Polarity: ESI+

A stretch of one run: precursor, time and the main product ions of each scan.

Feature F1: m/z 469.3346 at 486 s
129.992 [70],
135.006 [90],
140.118 [68],
144.989 [121],
147.067 [104],
163.148 [74],
187.039 [999],
188.041 [165],
194.933 [91],
204.117 [111],
205.050 [79],
209.071 [100],
223.106 [114],
233.166 [98],
262.924 [56],
277.099 [105],
296.866 [75],
305.284 [81],
305.296 [114],
314.848 [88],
316.886 [67],
320.235 [95],
321.219 [72],
333.857 [58],
339.228 [119],
345.240 [65],
346.232 [77],
354.872 [123],
381.881 [88],
390.816 [84],
392.852 [121],
393.215 [79],
395.179 [77],
395.824 [77],
415.277 [65],
469.338 [234]

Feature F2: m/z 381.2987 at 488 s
97.065 [360],
107.093 [325],
113.060 [304],
193.046 [188],
224.896 [279],
226.900 [66],
233.115 [335],
239.170 [284],
240.906 [294],
250.908 [249],
253.110 [284],
265.174 [304],
275.884 [167],
278.861 [304],
292.898 [213],
295.199 [507],
297.195 [264],
299.178 [304],
300.833 [320],
310.916 [188],
312.979 [228],
313.212 [999],
314.211 [228],
317.049 [279],
317.236 [259],
319.182 [167],
331.220 [533],
334.258 [249],
337.220 [309],
341.236 [355],
350.205 [203],
350.239 [157],
350.880 [112],
355.221 [233],
359.246 [183],
360.911 [325]

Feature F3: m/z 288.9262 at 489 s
123.037 [392],
158.963 [476],
188.926 [400],
197.898 [522],
200.928 [446],
205.909 [446],
206.109 [330],
207.128 [300],
209.979 [438],
217.133 [100],
220.938 [338],
222.909 [999],
226.047 [207],
226.753 [146],
226.903 [115],
229.160 [307],
234.189 [430],
238.162 [546],
240.884 [423],
240.918 [400],
242.165 [338],
245.079 [430],
247.160 [569],
248.960 [223],
253.119 [484],
258.125 [500],
265.090 [377],
269.058 [184],
275.059 [353],
277.062 [361],
277.752 [161],
281.242 [353],
287.127 [377],
287.177 [192]

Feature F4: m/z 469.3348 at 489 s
109.107 [360],
130.997 [306],
149.135 [258],
187.039 [999],
188.043 [274],
201.165 [220],
203.182 [236],
221.196 [274],
222.943 [204],
233.194 [328],
236.913 [236],
258.899 [236],
260.718 [333],
269.234 [311],
272.901 [290],
275.234 [231],
280.105 [188],
297.127 [177],
315.011 [370],
315.081 [317],
325.287 [220],
328.897 [204],
337.200 [220],
350.891 [215],
354.865 [258],
374.855 [301],
392.840 [236],
396.906 [242],
402.185 [193],
409.354 [311],
418.308 [338],
418.837 [210],
421.280 [370],
428.830 [247],
447.244 [269],
459.464 [242]

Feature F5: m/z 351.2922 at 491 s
101.984 [331],
130.026 [85],
148.880 [32],
160.923 [160],
163.150 [219],
215.062 [155],
252.945 [363],
265.149 [278],
271.132 [203],
281.189 [208],
287.157 [251],
295.197 [935],
296.218 [198],
306.190 [192],
313.210 [908],
314.213 [246],
319.185 [272],
330.860 [150],
331.179 [203],
331.224 [999],
332.232 [289],
333.701 [208],
349.191 [278],
349.260 [155],
351.290 [246]

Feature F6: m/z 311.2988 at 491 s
93.069 [385],
95.085 [999],
96.089 [268],
97.063 [273],
107.089 [290],
108.086 [380],
109.104 [352],
111.120 [586],
121.102 [910],
123.115 [296],
125.101 [279],
125.133 [385],
134.113 [262],
135.116 [290],
148.119 [279],
153.133 [251],
157.051 [340],
157.119 [324],
167.104 [340],
191.184 [279],
196.177 [307],
207.047 [340],
225.117 [257],
234.213 [335],
243.123 [307],
246.145 [257],
247.252 [285],
261.107 [307],
263.195 [324],
267.132 [340],
267.292 [368],
279.216 [290],
282.097 [380],
294.193 [257],
295.196 [435],
296.201 [301]

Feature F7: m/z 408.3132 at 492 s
109.098 [374],
110.013 [354],
111.114 [329],
133.094 [348],
135.004 [329],
135.124 [348],
136.091 [361],
150.088 [619],
153.989 [438],
179.134 [464],
184.075 [309],
192.145 [309],
213.145 [567],
220.182 [393],
221.178 [297],
222.194 [348],
241.215 [329],
250.180 [831],
250.826 [309],
266.180 [561],
280.232 [309],
297.234 [999],
299.240 [297],
301.216 [342],
313.205 [367],
315.233 [354],
318.240 [387],
318.869 [374],
319.210 [425],
333.254 [941],
335.249 [393],
336.249 [303],
342.240 [322],
351.062 [509],
362.304 [354],
378.377 [380]

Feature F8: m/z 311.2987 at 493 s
91.059 [277],
97.069 [223],
107.089 [292],
109.098 [252],
110.070 [292],
113.092 [208],
121.104 [999],
135.116 [292],
149.133 [257],
163.092 [410],
194.914 [218],
197.109 [302],
197.146 [311],
212.916 [262],
217.168 [213],
229.187 [237],
229.239 [272],
237.137 [218],
247.127 [341],
250.977 [326],
258.876 [228],
263.179 [188],
265.272 [361],
269.153 [232],
271.165 [237],
273.190 [203],
276.113 [297],
277.112 [381],
279.173 [317],
279.220 [400],
280.228 [267],
291.161 [287],
295.193 [816],
296.198 [237],
297.240 [574],
298.229 [272]

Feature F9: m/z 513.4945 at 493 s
95.084 [101],
96.089 [87],
99.079 [77],
103.079 [91],
109.102 [267],
110.107 [113],
111.084 [114],
117.092 [172],
123.120 [91],
124.119 [98],
125.095 [87],
125.133 [136],
137.135 [103],
139.111 [99],
139.149 [84],
142.023 [79],
150.128 [92],
153.126 [89],
161.133 [86],
165.163 [131],
173.162 [91],
179.182 [84],
182.009 [92],
201.187 [98],
212.925 [79],
221.226 [282],
233.215 [113],
239.238 [691],
257.251 [999],
258.255 [296],
275.262 [590],
293.229 [91],
335.204 [94],
346.235 [104],
386.167 [113],
396.807 [81]

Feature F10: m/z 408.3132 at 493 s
94.028 [347],
105.070 [347],
122.060 [406],
122.103 [415],
136.081 [474],
137.093 [474],
143.088 [381],
164.107 [381],
178.124 [796],
192.142 [406],
195.100 [415],
206.163 [390],
207.156 [364],
221.181 [457],
224.917 [508],
242.923 [466],
250.177 [372],
253.145 [339],
263.124 [593],
266.182 [804],
279.220 [999],
282.223 [474],
297.219 [821],
299.230 [517],
313.194 [440],
317.258 [440],
321.183 [390],
323.187 [525],
332.234 [339],
333.254 [991],
333.278 [923],
334.261 [398],
335.244 [500],
363.229 [466],
368.199 [406],
386.073 [423]

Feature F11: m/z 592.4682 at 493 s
123.119 [79],
177.092 [66],
239.235 [75],
267.100 [65],
275.260 [62],
279.202 [85],
294.758 [81],
294.894 [71],
295.199 [666],
295.370 [66],
296.200 [174],
297.230 [79],
298.236 [70],
301.198 [71],
312.913 [77],
313.209 [999],
313.698 [102],
314.212 [235],
315.219 [67],
316.199 [75],
322.211 [65],
331.218 [496],
331.255 [87],
332.218 [144],
333.224 [65],
347.232 [77],
349.234 [59],
356.317 [70],
367.245 [61],
452.326 [78],
462.357 [67],
463.367 [89],
477.386 [65],
490.393 [69],
589.393 [69],
589.434 [83]

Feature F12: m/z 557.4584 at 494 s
109.028 [104],
133.087 [106],
158.970 [81],
161.133 [76],
162.947 [97],
189.161 [86],
201.156 [70],
219.138 [72],
234.908 [85],
235.097 [100],
258.259 [88],
266.096 [76],
275.125 [134],
279.227 [69],
280.162 [115],
295.158 [79],
301.215 [999],
302.217 [187],
303.215 [77],
313.197 [83],
319.223 [79],
320.894 [107],
331.197 [81],
331.262 [100],
332.228 [69],
335.211 [85],
339.224 [81],
417.307 [129],
427.323 [99],
435.333 [97],
454.881 [88],
461.236 [77],
478.348 [67],
497.154 [65],
502.404 [81],
555.131 [109]

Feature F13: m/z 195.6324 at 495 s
97.998 [460],
121.030 [406],
123.119 [429],
124.121 [460],
136.077 [336],
156.965 [999],
169.021 [367],
170.969 [531],
174.976 [905]

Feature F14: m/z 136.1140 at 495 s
92.024 [200],
93.058 [130],
103.058 [169],
104.051 [39],
106.067 [559],
108.078 [190],
118.062 [243],
119.070 [211],
120.083 [999],
121.090 [725],
122.091 [172],
132.079 [183],
134.097 [549],
136.115 [440]

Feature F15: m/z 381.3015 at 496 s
92.122 [100],
135.046 [178],
151.074 [335],
197.084 [371],
201.021 [357],
227.912 [321],
235.998 [378],
236.999 [121],
239.124 [250],
260.882 [293],
295.202 [728],
296.194 [328],
302.922 [350],
313.202 [999],
313.233 [321],
314.209 [264],
314.884 [300],
315.194 [193],
320.203 [257],
321.215 [328],
327.920 [250],
331.217 [300],
331.230 [350],
332.215 [214],
332.890 [314],
339.220 [278],
339.965 [250],
340.244 [200],
341.243 [300],
342.240 [450],
370.276 [300],
373.204 [228]

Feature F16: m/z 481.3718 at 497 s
192.988 [134],
195.061 [125],
195.142 [116],
219.214 [178],
223.121 [113],
236.127 [149],
250.958 [155],
259.168 [122],
269.136 [164],
277.178 [149],
284.875 [146],
287.150 [187],
291.225 [119],
292.146 [184],
300.895 [122],
301.175 [196],
322.233 [178],
326.894 [131],
327.224 [140],
339.230 [164],
340.229 [131],
341.250 [214],
347.147 [140],
357.223 [98],
358.255 [89],
359.242 [134],
359.270 [229],
360.855 [175],
376.035 [143],
397.283 [128],
404.367 [98],
419.249 [166],
443.154 [125],
461.365 [107],
463.166 [166],
481.372 [999]

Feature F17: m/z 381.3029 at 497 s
107.973 [153],
112.993 [270],
126.002 [139],
128.986 [149],
139.011 [149],
141.000 [235],
169.010 [188],
174.990 [153],
180.955 [153],
181.057 [146],
185.010 [167],
199.022 [135],
209.083 [160],
223.103 [153],
224.914 [181],
243.207 [156],
280.125 [256],
295.204 [284],
312.160 [167],
313.211 [238],
316.071 [132],
320.959 [114],
321.210 [306],
322.220 [171],
331.221 [153],
332.226 [142],
339.228 [999],
339.389 [228],
340.225 [690],
340.420 [71],
341.147 [181],
341.236 [178],
349.245 [117],
357.230 [270],
358.232 [121],
359.223 [164]

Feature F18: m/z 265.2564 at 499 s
93.070 [796],
94.074 [406],
95.084 [415],
97.098 [491],
98.986 [415],
107.084 [855],
109.102 [525],
111.087 [533],
119.083 [330],
121.100 [999],
123.117 [339],
132.993 [110],
135.115 [500],
139.008 [440],
149.138 [390],
162.906 [415],
163.155 [271],
165.021 [449],
167.045 [372],
199.874 [381],
200.931 [483],
204.145 [500],
219.861 [415],
223.130 [364],
229.851 [339],
239.849 [364],
241.116 [347],
259.122 [440],
263.250 [195]

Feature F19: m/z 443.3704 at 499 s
93.073 [180],
97.074 [225],
109.101 [186],
115.073 [159],
125.099 [165],
135.115 [309],
139.112 [171],
153.128 [180],
157.119 [327],
161.019 [183],
165.095 [189],
167.148 [357],
175.147 [192],
177.163 [447],
197.084 [177],
221.083 [162],
223.100 [186],
259.200 [183],
263.243 [159],
275.164 [216],
287.241 [174],
321.215 [675],
322.217 [417],
325.187 [189],
339.225 [999],
340.226 [267],
343.217 [222],
351.178 [165],
357.237 [474],
371.242 [171],
381.244 [186],
384.281 [162],
423.220 [171],
436.202 [162],
441.319 [303],
441.376 [213]

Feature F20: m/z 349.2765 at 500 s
119.968 [73],
149.140 [381],
153.020 [363],
189.090 [354],
202.095 [390],
205.088 [363],
211.200 [281],
219.087 [581],
227.098 [454],
259.113 [381],
284.892 [263],
305.236 [490],
306.249 [563],
319.990 [200],
321.212 [699],
322.222 [263],
339.211 [636],
339.237 [581],
340.222 [409],
343.261 [363],
347.217 [481],
349.273 [999]

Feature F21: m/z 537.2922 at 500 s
121.105 [45],
131.108 [37],
198.094 [37],
199.140 [48],
227.098 [36],
255.070 [34],
257.128 [31],
262.975 [34],
264.164 [39],
274.277 [33],
283.195 [39],
283.295 [34],
299.113 [49],
305.247 [45],
321.223 [35],
356.298 [34],
371.142 [33],
405.376 [34],
415.723 [47],
435.252 [33],
436.314 [44],
438.257 [40],
447.213 [83],
447.391 [44],
463.281 [34],
492.268 [34],
496.317 [37],
497.288 [34],
507.277 [59],
507.395 [39],
508.286 [84],
509.299 [101],
510.305 [46],
517.391 [31],
535.277 [468],
537.292 [999]

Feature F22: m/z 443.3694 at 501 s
125.094 [223],
129.054 [187],
137.051 [231],
137.130 [235],
163.069 [219],
163.150 [199],
171.141 [211],
192.189 [215],
196.177 [175],
201.162 [267],
207.107 [239],
209.077 [295],
213.180 [211],
241.101 [175],
254.159 [255],
267.087 [227],
271.197 [255],
281.222 [203],
287.147 [203],
301.164 [267],
321.212 [736],
322.215 [330],
327.232 [203],
335.131 [215],
339.225 [999],
341.232 [195],
343.213 [215],
357.237 [247],
380.246 [223],
383.259 [259],
426.324 [199],
428.356 [211],
436.276 [191],
441.212 [307],
441.297 [390],
441.333 [183]

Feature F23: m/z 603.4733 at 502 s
107.087 [48],
162.942 [50],
165.057 [72],
214.977 [75],
249.186 [49],
253.252 [57],
256.178 [53],
268.122 [53],
272.129 [56],
275.148 [50],
276.126 [52],
278.894 [53],
280.152 [59],
313.156 [49],
321.215 [577],
322.217 [129],
323.246 [56],
328.237 [50],
330.223 [67],
337.032 [52],
339.223 [999],
339.297 [53],
340.229 [381],
341.234 [48],
343.233 [64],
350.298 [57],
357.178 [49],
357.235 [370],
358.236 [64],
359.242 [53],
362.240 [54],
409.929 [64],
439.178 [61],
539.145 [50],
582.026 [75],
601.405 [90]

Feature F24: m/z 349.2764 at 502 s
129.985 [450],
137.133 [549],
147.009 [287],
150.031 [999],
237.125 [325],
249.120 [787],
255.182 [524],
259.126 [637],
259.883 [512],
265.194 [812],
283.168 [487],
293.181 [425],
301.192 [662],
320.225 [399],
320.898 [500],
321.205 [612],
321.230 [649],
322.222 [575],
331.215 [600],
331.248 [600],
339.230 [687],
340.240 [649],
342.262 [450],
346.269 [387],
347.180 [275],
349.275 [687]

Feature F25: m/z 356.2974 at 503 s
95.083 [675],
103.081 [592],
105.072 [351],
109.104 [999],
123.115 [453],
129.070 [361],
153.044 [500],
193.115 [416],
196.995 [407],
235.140 [416],
283.128 [462],
320.196 [370],
321.213 [398],
323.230 [555],
336.177 [333],
338.345 [361],
339.180 [527],
339.234 [527],
339.928 [222],
353.352 [370]

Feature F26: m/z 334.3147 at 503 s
91.058 [192],
95.089 [295],
96.048 [139],
107.085 [223],
109.102 [164],
110.063 [331],
110.107 [156],
112.077 [147],
119.083 [159],
121.102 [337],
122.108 [178],
124.115 [259],
126.134 [173],
128.041 [170],
131.093 [217],
138.097 [156],
138.127 [150],
150.138 [178],
152.113 [156],
154.126 [170],
155.107 [156],
155.131 [145],
165.167 [156],
166.126 [153],
167.133 [156],
210.198 [178],
210.224 [276],
211.122 [156],
217.086 [164],
217.192 [164],
220.184 [181],
236.203 [150],
261.223 [156],
278.249 [290],
332.306 [173],
334.311 [999]

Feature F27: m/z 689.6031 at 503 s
109.100 [69],
140.960 [65],
148.077 [60],
175.148 [60],
195.003 [72],
228.122 [90],
264.122 [67],
271.119 [77],
281.102 [88],
327.229 [197],
328.238 [181],
329.237 [245],
331.175 [60],
335.248 [67],
341.408 [73],
353.275 [65],
354.283 [111],
355.165 [60],
356.297 [999],
357.129 [70],
357.300 [393],
358.302 [137],
365.151 [65],
368.177 [70],
369.713 [64],
381.316 [141],
422.282 [69],
423.351 [63],
469.272 [67],
492.356 [73],
498.207 [81],
547.532 [73],
596.685 [76],
625.469 [95],
686.486 [79],
687.425 [67]

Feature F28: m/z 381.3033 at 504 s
112.986 [279],
124.114 [270],
124.999 [192],
131.006 [249],
140.993 [209],
143.007 [227],
149.015 [297],
153.000 [175],
179.044 [301],
184.007 [297],
184.994 [183],
189.008 [231],
190.010 [201],
191.076 [205],
203.024 [179],
213.052 [192],
223.103 [175],
226.906 [214],
269.107 [218],
269.159 [179],
283.159 [292],
285.134 [196],
305.181 [196],
307.211 [183],
313.201 [214],
314.199 [192],
321.217 [999],
323.233 [846],
339.224 [550],
341.240 [563],
342.246 [314],
357.223 [201],
358.232 [201],
359.253 [331],
360.269 [240],
377.256 [183]

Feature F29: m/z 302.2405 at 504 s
100.854 [671],
111.116 [685],
135.127 [785],
142.997 [599],
149.021 [871],
149.138 [628],
168.147 [557],
177.174 [771],
183.031 [642],
193.101 [342],
197.090 [657],
198.114 [899],
212.236 [642],
213.079 [999],
217.133 [842],
223.222 [228],
229.154 [628],
245.075 [228],
247.130 [599],
251.144 [542],
259.024 [628],
259.126 [628],
274.145 [742],
275.174 [557],
283.061 [728],
287.160 [557],
290.041 [471],
298.927 [628],
300.291 [799]

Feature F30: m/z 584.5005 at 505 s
109.098 [208],
126.136 [234],
135.119 [230],
143.109 [215],
153.129 [245],
163.152 [241],
181.159 [312],
193.173 [223],
199.169 [252],
225.207 [204],
227.197 [227],
251.129 [212],
257.182 [267],
265.252 [215],
271.086 [230],
273.197 [208],
303.188 [200],
321.212 [999],
321.297 [200],
322.218 [219],
323.302 [238],
325.212 [234],
327.236 [460],
335.186 [223],
339.228 [943],
340.230 [327],
357.237 [256],
359.272 [227],
361.176 [230],
389.177 [197],
420.684 [234],
428.723 [219],
443.422 [200],
477.312 [200],
519.378 [212],
547.404 [312]

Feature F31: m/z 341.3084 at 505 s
97.100 [84],
107.089 [70],
109.111 [71],
110.977 [71],
111.088 [88],
112.995 [99],
121.000 [68],
123.011 [71],
124.053 [99],
125.099 [77],
129.090 [78],
136.123 [72],
155.040 [94],
163.153 [168],
167.047 [109],
167.155 [71],
172.009 [86],
183.052 [80],
199.062 [72],
200.139 [77],
209.090 [112],
233.106 [65],
234.088 [78],
241.107 [71],
251.129 [86],
251.905 [102],
255.131 [86],
259.125 [70],
269.146 [86],
274.142 [80],
283.158 [65],
301.178 [78],
321.155 [70],
321.213 [468],
322.217 [220],
339.225 [999]

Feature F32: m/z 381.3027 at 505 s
97.967 [217],
98.976 [254],
121.098 [231],
123.040 [319],
145.995 [208],
164.993 [208],
175.994 [268],
184.074 [301],
185.012 [379],
187.002 [250],
212.005 [333],
215.012 [190],
227.044 [282],
241.119 [240],
270.153 [208],
277.099 [236],
285.188 [208],
305.228 [236],
307.110 [245],
315.163 [194],
321.213 [999],
321.344 [199],
322.215 [185],
323.248 [185],
324.231 [217],
339.227 [347],
340.226 [259],
341.237 [282],
341.320 [222],
342.233 [194],
350.216 [222],
356.223 [296],
357.242 [407],
359.249 [587],
361.252 [190],
379.268 [240]

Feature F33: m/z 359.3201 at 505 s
95.085 [229],
96.091 [285],
97.100 [250],
123.048 [316],
123.119 [265],
137.058 [285],
152.054 [214],
161.034 [199],
163.115 [219],
171.032 [398],
179.036 [209],
187.141 [199],
189.166 [301],
195.175 [255],
245.166 [204],
266.112 [240],
273.134 [245],
279.187 [270],
284.885 [296],
295.202 [382],
300.074 [199],
301.140 [245],
321.213 [820],
322.222 [255],
323.238 [235],
324.233 [403],
325.222 [290],
327.221 [245],
337.046 [199],
338.389 [199],
339.227 [999],
340.354 [235],
341.243 [331],
342.242 [535],
345.247 [209],
357.236 [377]

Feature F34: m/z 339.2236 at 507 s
96.083 [335],
109.034 [325],
110.975 [289],
127.009 [304],
132.127 [30],
149.135 [274],
157.004 [264],
159.116 [112],
163.071 [330],
191.068 [309],
203.060 [198],
227.107 [385],
233.121 [279],
254.883 [101],
263.088 [157],
270.925 [198],
296.924 [238],
309.202 [142],
310.257 [142],
320.902 [177],
321.215 [999],
323.237 [213],
327.221 [101],
339.226 [406]

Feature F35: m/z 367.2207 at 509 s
95.061 [524],
106.951 [366],
114.973 [383],
116.055 [441],
131.088 [300],
177.956 [441],
186.910 [400],
194.137 [633],
205.088 [300],
223.121 [341],
238.155 [225],
250.108 [425],
257.147 [375],
269.143 [142],
271.086 [266],
272.891 [425],
273.197 [458],
300.883 [458],
304.892 [333],
309.216 [500],
313.208 [500],
321.219 [674],
322.212 [383],
323.205 [316],
324.330 [300],
325.129 [383],
337.953 [158],
338.693 [225],
339.220 [999],
340.090 [142],
340.225 [724],
341.217 [358],
351.006 [641],
357.240 [416],
358.243 [341],
365.204 [549]

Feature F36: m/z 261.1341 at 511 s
77.002 [121],
98.980 [500],
100.978 [439],
130.998 [999],
149.014 [353],
166.988 [379],
171.068 [370],
172.082 [491],
181.049 [172],
196.903 [241],
236.950 [301],
254.948 [301]

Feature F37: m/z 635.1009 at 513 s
173.120 [581],
193.082 [390],
195.006 [356],
209.071 [376],
226.954 [753],
276.927 [260],
277.172 [253],
335.255 [383],
339.231 [226],
353.258 [383],
357.234 [424],
362.929 [999],
381.263 [267],
381.294 [308],
393.192 [267],
395.365 [397],
411.203 [315],
413.239 [205],
430.916 [294],
431.914 [205],
498.918 [253],
499.167 [240],
500.199 [287],
501.196 [240],
505.415 [383],
518.841 [267],
522.820 [267],
544.788 [246],
558.780 [267],
565.168 [246],
567.294 [322],
591.122 [308],
593.253 [267],
601.429 [240],
616.066 [287],
633.469 [226]

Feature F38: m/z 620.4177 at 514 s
115.073 [983],
166.076 [983],
195.117 [999],
226.966 [935],
228.119 [809],
245.197 [888],
259.174 [698],
261.187 [618],
262.920 [999],
278.907 [999],
312.139 [682],
314.919 [476],
321.911 [777],
327.228 [618],
328.244 [888],
347.195 [539],
369.182 [523],
370.908 [603],
417.206 [714],
438.870 [698],
451.213 [555],
481.854 [428],
487.295 [507],
493.151 [983],
515.013 [904],
526.266 [650],
531.823 [586],
533.380 [809],
537.174 [841],
544.384 [666],
544.816 [650],
584.901 [745],
617.371 [571],
617.406 [666],
617.473 [460],
618.474 [856]

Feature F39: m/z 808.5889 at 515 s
146.984 [469],
184.075 [785],
185.069 [255],
200.959 [282],
208.006 [420],
209.149 [248],
210.085 [324],
226.957 [331],
243.937 [282],
327.249 [248],
381.298 [358],
432.336 [276],
479.367 [262],
489.027 [400],
498.811 [317],
528.409 [276],
533.370 [310],
553.921 [282],
600.775 [434],
604.557 [262],
624.582 [269],
625.527 [441],
627.535 [344],
628.542 [296],
630.120 [262],
631.169 [296],
634.760 [262],
650.754 [269],
718.731 [310],
749.521 [455],
749.590 [324],
750.514 [544],
751.487 [255],
752.528 [344],
806.599 [276],
808.588 [999]

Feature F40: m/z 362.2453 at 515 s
90.981 [369],
131.001 [220],
150.029 [178],
157.064 [214],
158.970 [220],
172.119 [220],
179.033 [262],
199.067 [369],
226.954 [184],
230.071 [315],
240.070 [202],
254.137 [351],
282.873 [464],
300.899 [297],
304.048 [238],
307.207 [166],
307.323 [226],
339.220 [333],
341.236 [500],
347.147 [339],
357.268 [184],
362.244 [999]
